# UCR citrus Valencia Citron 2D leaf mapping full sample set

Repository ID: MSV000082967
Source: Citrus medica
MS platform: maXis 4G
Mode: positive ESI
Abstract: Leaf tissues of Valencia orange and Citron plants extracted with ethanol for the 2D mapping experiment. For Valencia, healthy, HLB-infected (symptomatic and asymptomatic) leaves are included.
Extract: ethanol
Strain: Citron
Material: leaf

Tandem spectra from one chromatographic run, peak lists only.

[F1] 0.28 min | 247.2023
229.026 14
228.050 9
224.066 9
214.060 12
206.958 12
206.046 23
184.037 8
174.041 14
162.999 11
155.960 9
145.019 8
144.996 9
105.108 9
104.107 100

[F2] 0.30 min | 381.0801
381.078 100
365.020 5
315.985 5
315.043 8
295.022 6
278.062 6
203.056 8
201.067 4
193.076 5
182.972 6
171.002 5
160.035 4
155.978 5
116.071 6

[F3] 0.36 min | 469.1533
434.931 7
321.906 8
277.092 8
267.021 13
261.060 100
261.014 10
245.077 10
245.049 7
244.058 11
233.092 11
231.082 30
199.025 12
177.872 10
124.985 9

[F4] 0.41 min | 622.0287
622.033 100
558.024 12
540.005 10
476.007 9
415.976 10
397.052 13
393.980 13
334.998 10
333.056 9
312.070 11
266.921 12
245.936 12
226.978 15
182.971 12

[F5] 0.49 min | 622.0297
622.026 100
558.022 9
542.009 10
338.994 15
331.938 13
312.921 9
309.971 16
245.937 10
242.845 16
238.988 14
237.030 11
223.896 16
152.979 10
142.934 9

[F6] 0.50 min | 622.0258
622.032 100
540.009 18
537.395 15
431.926 14
415.977 10
410.975 10
381.101 13
331.956 13
296.847 11
269.937 13
229.916 11
227.929 14
208.923 13
164.959 13

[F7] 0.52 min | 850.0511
809.992 8
809.006 11
808.077 8
808.001 100
760.845 8
673.360 11
523.953 10
463.459 10
409.943 10
319.939 16
276.981 14
274.009 14
261.056 7
250.917 8

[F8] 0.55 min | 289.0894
289.085 100
254.903 13
243.027 14
219.979 13
209.011 13
206.060 12
205.012 12
203.054 37
193.162 11
172.007 14
166.917 11
152.946 15
136.061 27
127.892 14

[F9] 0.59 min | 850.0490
850.048 31
808.002 100
679.229 11
606.939 10
587.381 14
565.963 12
515.982 9
491.671 9
483.022 9
460.695 14
359.964 10
342.937 9
245.935 14
116.082 9

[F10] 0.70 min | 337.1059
337.105 100
296.839 8
283.035 9
267.074 6
259.172 10
233.127 14
224.063 7
223.014 10
212.946 11
211.071 6
195.909 10
185.041 9
113.053 12
105.034 8

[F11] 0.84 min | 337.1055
337.105 100
335.166 15
335.130 8
326.364 12
323.030 6
319.248 10
293.941 6
257.147 9
251.990 7
232.989 8
179.072 8
176.052 8
162.960 7
150.988 9

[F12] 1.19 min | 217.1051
217.106 100
202.028 14
187.977 5
179.001 6
175.110 10
174.083 5
163.943 8
149.060 4
142.953 6
142.067 6
135.968 8
129.066 7
117.937 8
106.993 6

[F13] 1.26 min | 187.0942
187.094 100
181.950 8
177.998 9
164.950 10
162.024 7
162.008 7
159.968 14
158.010 11
145.954 6
145.006 10
143.867 9
128.951 12
117.935 7
116.981 8

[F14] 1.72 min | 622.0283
622.030 100
612.824 9
558.150 14
512.997 9
479.064 13
456.998 9
411.988 9
351.966 17
351.011 12
331.963 12
316.948 10
267.939 9
248.913 12
186.964 10

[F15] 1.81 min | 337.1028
337.105 100
313.103 11
285.061 8
283.908 8
281.055 12
277.091 10
266.972 10
265.963 13
245.049 21
237.874 8
226.067 11
169.119 13
147.045 16
127.076 8

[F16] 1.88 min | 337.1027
337.103 100
313.183 9
311.026 13
304.894 12
293.217 9
269.014 9
258.057 15
240.132 8
180.986 10
147.043 19
145.005 9
137.062 9
105.019 10
102.970 13

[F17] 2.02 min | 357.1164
357.115 100
314.122 6
313.139 8
313.100 5
295.110 6
291.099 8
289.043 10
272.954 8
161.055 7
147.044 15

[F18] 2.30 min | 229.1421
229.143 100
211.919 9
206.031 8
205.009 7
204.973 20
201.088 12
186.997 7
181.952 8
172.990 10
128.955 5
127.080 18
108.959 7
105.031 11
98.970 5

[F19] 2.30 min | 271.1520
271.148 100
248.990 9
247.087 22
229.089 11
219.218 11
143.017 10
135.110 4
119.053 11
107.092 11

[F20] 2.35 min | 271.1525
271.154 100
269.283 4
268.268 4
258.049 4
254.048 4
253.025 3
234.987 3
214.929 3
213.110 5
198.024 4
189.061 3
189.008 4
148.084 4
84.082 3

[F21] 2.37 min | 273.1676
273.168 100
271.157 15
255.232 3
220.019 4
210.132 3
203.097 3
197.007 3
182.032 3
174.971 3
153.128 5
148.046 3
131.931 3
113.968 3
84.083 4

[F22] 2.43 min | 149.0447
149.043 100
133.014 49

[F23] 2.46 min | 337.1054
337.109 100
315.093 9
311.113 10
309.145 10
303.052 10
296.902 14
287.119 15
271.065 9
261.050 11
259.989 9
201.085 11
195.207 10
190.895 9
173.009 10

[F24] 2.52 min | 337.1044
337.103 100
324.693 9
318.914 8
314.977 8
297.828 9
276.974 11
266.954 8
266.184 9
219.125 9
185.998 10
182.987 10
181.787 10
177.049 7
165.087 8

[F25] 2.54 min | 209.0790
209.081 100
189.119 10
188.066 10
187.025 11
182.086 9
178.049 11
177.056 9
175.025 11
169.151 10
166.978 9
164.048 10
137.096 9
119.053 9
102.970 13

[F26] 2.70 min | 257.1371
252.955 50
245.976 100
239.149 46
223.080 46
222.063 65
216.037 48
208.075 48
186.015 46
183.076 61
149.098 39
137.059 41
127.072 46
112.088 50
99.080 52

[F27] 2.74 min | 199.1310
199.132 100
194.033 7
177.057 8
176.969 12
169.991 8
164.941 8
151.076 7
141.090 8
132.958 7
131.958 7
128.033 8
123.118 7
123.072 9
118.943 8

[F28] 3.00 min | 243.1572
243.157 100
218.980 12
200.970 10
164.049 9
162.045 10
155.975 7
152.934 7
146.938 10

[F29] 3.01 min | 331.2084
331.213 100
329.241 5
329.190 30
329.100 4
259.029 4
238.031 6
213.059 7
210.825 7
188.970 6
150.057 5
149.058 12
147.049 6
105.036 6

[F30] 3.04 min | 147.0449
147.046 100
122.970 6
119.046 17
91.058 7

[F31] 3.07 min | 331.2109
331.212 100
329.186 23
329.115 3
327.814 2
324.001 5
278.947 2
245.087 4
169.083 3
166.983 4

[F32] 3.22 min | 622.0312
622.033 100
540.001 12
537.873 10
537.159 8
525.231 10
454.123 12
442.998 8
314.860 8
269.935 12
268.939 8
263.020 10
248.914 10
217.080 10
140.925 7

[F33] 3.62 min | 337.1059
337.109 100
324.032 7
315.127 11
313.891 7
304.096 8
265.868 6
251.021 8
237.098 7
227.974 8
207.793 8
203.074 7
201.921 6
145.973 6
143.089 10

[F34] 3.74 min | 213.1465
213.145 100
171.092 12
153.081 16
131.964 10

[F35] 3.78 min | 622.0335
622.033 100
576.477 9
540.007 10
538.186 11
498.982 12
476.001 9
457.279 11
425.938 12
292.139 10
251.930 13
241.950 12
229.922 9
211.025 9
200.082 11

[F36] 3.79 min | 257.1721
257.173 100
255.155 17
222.062 8
209.986 5
205.034 7
179.118 10

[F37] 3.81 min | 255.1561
255.157 100
250.998 7
239.027 9
232.060 11
185.978 8
185.048 9
177.122 6
166.997 9
159.116 6

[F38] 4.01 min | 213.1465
213.145 100
208.016 10
195.127 11
190.978 10
177.006 8
172.955 9
171.997 12
154.997 5
153.123 14
149.126 11

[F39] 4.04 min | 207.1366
207.133 100
201.065 9
198.113 15
198.087 15
185.924 12
173.018 9
170.939 9
166.088 17
164.925 14
144.978 12
143.997 10
132.959 16
123.980 8
84.050 24

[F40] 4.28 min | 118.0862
118.086 100
98.971 9
92.045 6

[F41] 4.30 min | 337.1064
337.106 100
328.966 8
307.990 6
307.021 8
289.940 13
264.992 7
260.124 7
252.086 9
243.134 6
238.037 9
234.179 8
213.092 7
187.010 9
93.064 7

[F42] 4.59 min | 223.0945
223.097 100
217.856 8
217.054 8
212.920 9
200.969 7
192.023 8
185.969 7
183.958 10
182.993 6
151.075 9
147.087 10
115.047 14
97.024 7
82.027 8

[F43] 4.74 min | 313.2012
313.199 100
299.914 10
289.947 9
285.882 8
273.078 10
264.939 6
260.863 8
255.130 10
236.878 10
218.001 7
208.101 9
204.960 9
201.990 12
149.058 20

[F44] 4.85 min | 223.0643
223.061 100
219.054 30
209.012 22
207.042 32
200.973 46
198.951 32
139.970 39

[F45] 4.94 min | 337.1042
337.107 100
329.030 13
302.950 13
297.022 10
292.878 9
270.882 11
228.070 10
205.005 9
171.015 8
168.041 9
165.002 13
144.001 8
143.094 18
132.987 8

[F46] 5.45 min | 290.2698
290.272 100
284.059 6
246.196 6
243.253 9
243.007 6
242.247 11
186.944 6
140.955 5
93.070 7

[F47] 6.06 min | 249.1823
249.185 100
240.017 9
238.987 7
237.009 10
235.109 6
221.149 7
217.978 7
208.969 7
198.137 10
194.979 7
192.098 8
167.106 6
163.147 7
161.175 9

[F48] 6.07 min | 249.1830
249.183 100
241.140 9
232.958 9
224.124 11
220.980 12
211.019 10
206.999 10
200.978 11
196.985 10
193.102 9
169.055 9
166.905 9
147.038 13
103.039 11

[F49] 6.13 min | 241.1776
227.087 9
220.929 8
201.009 9
183.138 12
173.990 8
168.122 9
153.085 9
142.060 41
139.072 22
133.970 10
112.992 9
98.975 9
82.032 14
81.031 100

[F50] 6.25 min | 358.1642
358.163 100
311.073 13
308.070 7
307.035 9
301.992 8
293.010 7
277.144 8
250.910 11
237.074 11
230.050 8
158.995 12
149.013 14
147.033 8
97.028 7

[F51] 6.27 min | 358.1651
358.165 100
293.060 4
277.141 12
228.065 5
205.119 2
189.043 2
177.002 3
157.041 2
156.036 3
152.986 3
149.016 3
135.115 2
122.100 3
91.053 2

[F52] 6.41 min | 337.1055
337.105 100
335.262 20
295.980 12
267.855 8
257.984 10
242.929 10
207.032 12
205.052 7
111.075 9
100.999 6

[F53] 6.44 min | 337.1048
337.105 100
335.259 3
319.085 1
311.062 1
292.023 1
288.036 1
287.172 1
285.146 1
279.190 1
236.925 1
227.943 1
216.056 1
194.106 1
149.063 2

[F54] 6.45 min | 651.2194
591.782 7
556.156 7
543.814 8
537.863 8
465.024 8
450.346 8
401.091 7
358.155 10
357.912 8
339.121 10
338.109 23
337.101 100
321.927 8
168.022 9

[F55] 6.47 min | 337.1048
337.109 100
333.905 4
332.165 4
327.093 4
315.090 4
294.981 5
285.071 5
284.976 5
282.039 8
268.032 4
250.001 4
226.055 4
218.959 4
186.011 4

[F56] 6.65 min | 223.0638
223.065 100
207.041 22
202.981 27
195.042 67
186.030 23
178.977 30
177.006 22
158.012 21
155.976 22
143.997 22
141.921 21
130.944 21
117.921 23
97.029 27

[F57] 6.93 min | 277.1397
277.139 100
270.053 13
252.049 10
236.968 12
235.949 12
233.997 11
205.125 15
196.112 17
195.006 12
176.021 14
159.020 11
156.033 41
130.999 18
109.102 12

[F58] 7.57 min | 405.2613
405.264 100
365.924 4
344.908 7
293.134 4
281.096 6
244.962 10
219.965 6
213.967 5
132.986 5
127.035 6
123.952 3

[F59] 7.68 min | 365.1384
365.138 100
362.077 4
361.227 4
329.206 4
316.201 4
315.863 4
303.949 5
267.050 5
228.874 5
220.937 5
218.981 4
184.896 11
182.986 5
162.013 6

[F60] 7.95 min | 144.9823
144.984 57
131.959 10
130.960 7
121.966 100
104.047 5
84.959 13

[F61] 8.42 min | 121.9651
121.964 100
108.013 13
103.958 5
97.031 16

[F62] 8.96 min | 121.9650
122.237 4
121.964 100
121.075 12
121.015 8

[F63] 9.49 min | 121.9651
121.965 100
116.956 2

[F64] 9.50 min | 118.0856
118.086 100
94.934 5

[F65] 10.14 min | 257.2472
257.250 100
235.163 8
229.217 8
214.138 9
212.144 8
173.981 8
163.146 11
156.968 12
137.095 9
128.022 11
117.085 14
109.108 13
103.074 19
85.103 16

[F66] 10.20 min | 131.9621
121.966 100
119.947 5
107.958 10

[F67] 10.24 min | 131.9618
131.962 5
123.961 5
121.966 100
121.941 5
118.968 6
107.934 6
103.946 4
102.947 6

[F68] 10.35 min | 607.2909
607.298 100
535.265 18
534.259 14
533.299 9
533.253 20
506.228 21
461.233 22
447.210 8
431.188 11
425.993 8
420.230 11
416.204 10
234.893 10
125.040 7

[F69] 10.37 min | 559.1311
559.135 100
486.109 7
481.943 9
373.107 7
299.092 8
297.839 12
290.932 8
284.039 9
227.046 8
225.044 8
223.056 11
221.973 7
209.878 7
151.071 9

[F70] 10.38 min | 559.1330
559.131 100
433.241 7
432.056 10
399.886 9
373.097 18
371.113 10
329.232 7
311.881 7
227.038 13
226.977 9
213.029 9
209.078 9
123.043 11
85.064 9

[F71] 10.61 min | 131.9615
131.962 22
123.964 7
122.966 7
121.965 100
107.944 13
90.055 9

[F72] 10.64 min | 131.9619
131.960 16
123.969 8
121.966 100
107.922 8
103.947 8
89.007 8
88.006 13
80.929 9
80.910 7

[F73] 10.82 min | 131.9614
131.963 34
123.972 16
122.073 5
121.965 100
110.013 8

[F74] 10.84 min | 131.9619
122.964 8
121.966 100
121.942 14
120.017 8
115.973 8
106.017 14
102.950 7
97.017 10
86.095 11

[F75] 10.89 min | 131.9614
131.960 17
121.966 100
103.947 12

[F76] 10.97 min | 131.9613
131.962 12
121.967 100
120.942 5

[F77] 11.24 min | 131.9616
122.096 5
121.966 100
120.920 8
105.946 12
89.940 15
86.097 13
82.929 8

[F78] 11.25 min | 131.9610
131.961 25
121.967 100
97.010 12

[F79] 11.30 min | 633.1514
633.149 100
542.931 2
475.047 3
422.962 3
417.916 4
408.947 3
374.084 3
373.102 3
357.056 3
312.121 3
300.072 3
287.027 3
223.065 4
137.058 3

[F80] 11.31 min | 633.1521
633.150 100
448.109 2
431.077 2
374.094 3
373.096 8
372.098 2
371.113 3
371.083 3
357.070 3
302.051 3
301.078 3
252.972 2
225.066 4
223.061 5

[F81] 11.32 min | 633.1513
633.150 100
631.420 2
465.044 3
373.077 3
372.100 4
371.100 3
356.060 3
355.065 3
300.038 3
299.068 3
277.136 2
181.091 2
165.098 2
82.944 2

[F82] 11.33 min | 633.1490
633.150 100
630.129 7
618.612 9
572.703 6
431.072 8
406.898 8
384.924 5
373.101 12
361.025 6
357.068 7
356.074 6
285.012 6
257.138 6
246.863 6

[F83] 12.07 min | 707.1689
707.171 100
567.739 4
544.010 4
445.118 7
441.295 4
391.325 3
373.099 10
372.099 4
371.108 7
359.025 3
357.068 4
335.199 3
283.042 4
224.064 3

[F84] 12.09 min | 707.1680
707.171 100
653.672 2
445.100 2
373.085 2
372.093 2
371.094 4
357.070 3
304.026 3
286.006 2
285.006 2
240.897 2
224.021 2
223.066 2
124.050 2

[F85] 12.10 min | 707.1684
707.172 100
705.472 4
418.162 4
373.106 6
371.081 3
362.027 3
345.893 3
328.976 4
317.093 3
309.713 4
241.128 3
183.139 4
151.043 3
75.042 3

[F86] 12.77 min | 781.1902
781.187 100
448.111 4
447.118 6
446.121 5
372.105 3
371.097 5
359.027 4
357.061 3
355.067 4
301.070 5
299.062 7
297.081 4
286.009 4
227.033 4

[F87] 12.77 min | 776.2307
503.107 57
445.117 36
372.103 61
371.105 100
359.033 50
355.071 94
300.073 30
286.010 37
285.021 34
268.999 29
254.056 30
225.046 61
223.062 77
167.053 36

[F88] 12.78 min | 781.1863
781.188 100
766.370 4
736.028 4
447.107 3
375.092 4
374.105 3
372.098 9
371.102 7
361.020 4
301.064 5
300.063 6
299.065 6
285.009 6
223.060 6

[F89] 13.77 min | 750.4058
713.384 6
712.379 21
711.379 52
710.379 53
709.378 100
696.341 7
695.362 6
693.349 13
522.236 4
471.145 8
333.071 7
299.023 7
255.043 4
219.092 7

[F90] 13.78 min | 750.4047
750.394 2
713.371 3
712.383 20
711.382 42
710.451 3
710.385 33
709.381 100
695.351 4
693.344 12
655.314 2
653.316 3
471.154 3
331.149 5
219.091 4

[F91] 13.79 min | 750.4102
713.392 4
712.383 12
711.381 49
710.384 44
709.382 100
696.351 4
695.346 4
693.349 10
489.172 3
473.154 3
471.168 4
431.123 3
387.208 3
331.146 2
